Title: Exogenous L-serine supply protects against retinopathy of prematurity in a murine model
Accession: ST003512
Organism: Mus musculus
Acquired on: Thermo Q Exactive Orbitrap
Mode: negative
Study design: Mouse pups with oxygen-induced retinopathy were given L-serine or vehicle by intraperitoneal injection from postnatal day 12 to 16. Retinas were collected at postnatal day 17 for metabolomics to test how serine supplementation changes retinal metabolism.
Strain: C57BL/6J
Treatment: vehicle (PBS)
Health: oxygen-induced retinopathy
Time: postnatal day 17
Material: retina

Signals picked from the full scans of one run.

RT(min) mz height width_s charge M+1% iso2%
10.39 537.080 1.3e4 9 - - -
10.39 177.039 1.3e4 23 - - -
10.39 192.012 1.3e4 9 - - -
10.39 167.978 1.2e4 11 - - -
10.42 424.032 9.3e4 9 - - -
10.42 368.036 7.9e4 20 1 12 -
10.42 134.046 6.6e4 13 - - -
10.42 75.007 3.8e4 12 - - -
10.42 163.023 3.4e4 9 - - -
10.42 202.034 2.6e4 7 - - -
10.42 78.958 2.6e4 10 - - -
10.42 207.013 2.1e4 8 - - -
10.42 138.951 1.8e4 8 - - -
10.42 179.996 1.7e4 39 - - -
10.42 148.006 1.6e4 9 - - -
10.42 753.083 1.5e4 11 - - -
10.42 225.984 1.4e4 9 - - -
10.42 139.006 1.2e4 39 - - -
10.42 445.980 1.2e4 9 - - -
10.44 325.033 5.0e4 15 - - -
10.44 265.147 3.5e4 8 - - -
10.44 207.007 2.1e4 20 - - -
10.44 384.010 2.0e4 19 - - -
10.44 538.082 1.6e4 9 - - -
10.44 502.009 1.2e4 13 - - -
10.44 588.074 1.2e4 6 - - -
10.46 240.017 9.9e4 5 - - -
10.46 302.054 6.9e4 8 - - -
10.46 345.940 1.9e4 9 - - -
10.46 346.173 1.7e4 11 - - -
10.48 383.113 8.8e4 12 1 13 -
10.48 131.035 6.7e4 8 - - -
10.48 145.051 4.3e4 15 - - -
10.48 350.072 2.6e4 10 - - -
10.48 94.963 1.7e4 9 - - -
10.48 202.072 1.3e4 4 - - -
10.48 175.061 1.2e4 5 - - -
10.50 521.102 7.1e4 8 1 20 -
10.50 136.996 2.4e4 6 - - -
10.50 138.022 2.1e4 10 - - -
10.50 275.000 2.0e4 8 - - -
10.52 543.085 3.3e4 10 - - -
10.52 130.076 1.8e4 7 - - -
10.52 486.215 1.2e4 15 - - -
10.55 132.029 1.0e5 8 - - -
10.55 175.037 1.0e5 10 - - -
10.55 387.043 3.4e4 7 - - -
10.55 187.107 3.3e4 14 - - -
10.55 393.051 1.7e4 7 - - -
10.55 349.087 1.5e4 7 - - -
10.55 96.992 1.5e4 8 - - -
10.55 231.097 1.4e4 17 - - -
10.55 337.076 1.4e4 11 - - -
10.55 264.970 1.3e4 10 - - -
10.55 568.099 1.2e4 6 - - -
10.55 134.053 1.2e4 12 - - -
10.58 273.965 5.9e4 11 - - -
10.58 211.995 4.1e4 10 - - -
10.58 94.962 1.8e4 63 - - -
10.58 229.997 1.8e4 13 - - -
10.58 105.018 1.7e4 13 - - -
10.58 500.231 1.2e4 13 - - -
10.60 382.099 7.7e4 17 1 23 -
10.60 194.995 3.2e4 7 - - -
10.60 236.014 1.2e4 9 - - -
10.62 166.017 4.0e4 8 - - -
10.67 242.033 5.7e4 8 - - -
10.67 114.037 3.5e4 6 - - -
10.67 73.028 2.8e4 10 - - -
10.67 280.012 2.5e4 19 - - -
10.67 221.989 2.0e4 5 - - -
10.67 96.968 1.9e4 23 - - -
10.67 644.029 1.2e4 9 - - -
10.67 131.045 1.2e4 7 - - -
10.69 628.055 4.5e4 15 - - -
10.69 162.004 1.2e4 7 - - -
10.71 145.013 1.0e5 9 1 6 -
10.71 182.995 5.5e4 8 - - -
10.71 94.996 1.8e4 33 - - -
10.73 131.035 7.2e4 4 - - -
10.73 90.008 4.4e4 8 - - -
10.73 261.027 4.2e4 8 - - -
10.73 187.061 1.8e4 14 - - -
10.73 560.079 1.7e4 12 - - -
10.73 175.061 1.7e4 15 - - -
10.73 78.391 1.6e4 13 - - -
10.73 160.050 1.5e4 9 - - -
10.73 684.050 1.5e4 10 - - -
10.73 89.013 1.5e4 8 - - -
10.73 158.046 1.4e4 8 - - -
10.73 93.008 1.2e4 7 - - -
10.73 88.498 1.2e4 24 - - -
10.76 125.899 8.0e4 41 - - -
10.76 131.053 4.9e4 8 - - -
10.76 120.019 2.5e4 37 - - -
10.76 262.972 2.2e4 11 - - -
10.76 324.092 2.1e4 9 - - -
10.76 114.033 1.8e4 12 - - -
10.76 171.138 1.2e4 53 - - -
10.76 384.077 1.2e4 5 - - -
